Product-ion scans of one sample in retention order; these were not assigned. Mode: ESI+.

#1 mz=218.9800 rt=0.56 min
Ion m/z    Height
=====================
84.960     0.06
116.988    0.03
134.999    0.17
153.010    0.08
162.994    0.17
172.978    0.13
182.962    0.05
190.989    1.00
195.973    0.07
200.973    0.88

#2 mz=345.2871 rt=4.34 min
Ion m/z    Height
=====================
81.070     0.11
95.086     0.11
109.065    0.12
154.159    0.15
189.091    0.11
258.207    0.17
283.202    0.12
313.118    0.11
327.052    0.15
345.287    1.00

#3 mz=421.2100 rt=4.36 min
Ion m/z    Height
=====================
119.086    0.49
121.065    0.47
135.081    0.48
161.097    0.43
297.114    0.45
343.123    0.51
389.128    0.73
389.179    0.67
403.145    1.00
403.187    0.53

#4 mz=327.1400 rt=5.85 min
Ion m/z    Height
=====================
121.065    0.70
137.060    0.73
189.092    0.67
203.107    0.67
231.102    1.00
249.112    0.80
259.098    0.99
277.108    0.96
282.245    0.64
295.116    0.63

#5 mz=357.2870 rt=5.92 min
Ion m/z    Height
=====================
81.070     0.08
99.044     0.08
107.086    0.08
109.065    0.08
149.097    0.08
152.144    0.12
170.154    0.09
219.102    0.08
270.207    0.12
357.288    1.00

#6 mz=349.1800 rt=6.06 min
Ion m/z    Height
=====================
122.060    0.06
136.076    0.11
164.071    1.00
196.097    0.58

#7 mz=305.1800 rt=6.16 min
Ion m/z    Height
=====================
107.086    0.25
135.081    0.23
137.060    0.39
169.123    0.24
177.091    0.30
225.856    0.28
247.133    0.50
287.102    0.33
287.165    0.28
305.175    1.00

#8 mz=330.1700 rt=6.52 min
Ion m/z    Height
=====================
93.070     0.87
95.086     0.54
107.086    0.72
116.071    0.62
127.039    0.57
144.066    1.00
149.133    0.79
209.154    0.62
263.128    0.54
295.153    0.78

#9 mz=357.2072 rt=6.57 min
Ion m/z    Height
=====================
81.070     0.24
93.070     0.34
105.070    0.21
119.086    0.21
153.055    0.33
154.159    0.29
159.081    0.32
177.091    0.26
279.123    0.31
357.209    1.00

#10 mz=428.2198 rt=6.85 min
Ion m/z    Height
=====================
93.070     0.33
95.086     0.35
119.086    0.25
155.107    0.25
315.160    0.27
333.134    0.24
361.166    0.26
375.182    0.25
393.197    0.38
428.224    1.00

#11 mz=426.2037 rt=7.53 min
Ion m/z    Height
=====================
95.086     0.78
99.044     0.80
99.081     0.87
109.065    0.77
109.101    0.82
137.096    0.73
155.107    0.73
255.079    0.79
391.174    0.81
408.195    1.00

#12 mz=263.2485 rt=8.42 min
Ion m/z    Height
=====================
105.070    0.29
119.086    0.31
143.086    0.27
157.101    0.30
161.096    0.29
203.107    0.34
203.144    0.31
231.137    0.27
245.154    0.32
263.248    1.00

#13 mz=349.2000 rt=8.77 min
Ion m/z    Height
=====================
81.070     0.66
93.070     0.62
95.086     0.71
107.086    0.55
109.101    0.67
119.086    0.54
135.081    0.49
231.186    0.49
331.192    0.47
349.201    1.00

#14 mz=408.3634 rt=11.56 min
Ion m/z    Height
=====================
112.076    0.11
126.092    0.02
144.102    0.13
144.139    0.01
408.364    1.00

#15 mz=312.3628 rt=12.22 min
Ion m/z    Height
=====================
90.977     0.01
107.967    0.01
271.320    0.01
312.363    1.00

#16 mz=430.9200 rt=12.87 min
Ion m/z    Height
=====================
90.977     1.00
158.965    0.79
226.952    0.70

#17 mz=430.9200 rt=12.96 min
Ion m/z    Height
=====================
90.977     1.00
158.965    0.77
226.952    0.67

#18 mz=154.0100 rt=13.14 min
Ion m/z    Height
=====================
84.960     1.00
89.002     0.25
90.001     0.51
99.006     0.20
99.987     0.21
101.012    0.42
102.971    0.22
112.967    0.70
113.964    0.25
130.978    0.23

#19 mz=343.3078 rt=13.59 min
Ion m/z    Height
=====================
154.159    0.57
172.171    0.08
196.181    0.07
197.165    0.21
211.112    0.06
256.228    0.52
281.221    0.07
314.370    0.06
324.879    0.05
343.308    1.00

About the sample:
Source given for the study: environmental samples
Acquired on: Q Exactive
Study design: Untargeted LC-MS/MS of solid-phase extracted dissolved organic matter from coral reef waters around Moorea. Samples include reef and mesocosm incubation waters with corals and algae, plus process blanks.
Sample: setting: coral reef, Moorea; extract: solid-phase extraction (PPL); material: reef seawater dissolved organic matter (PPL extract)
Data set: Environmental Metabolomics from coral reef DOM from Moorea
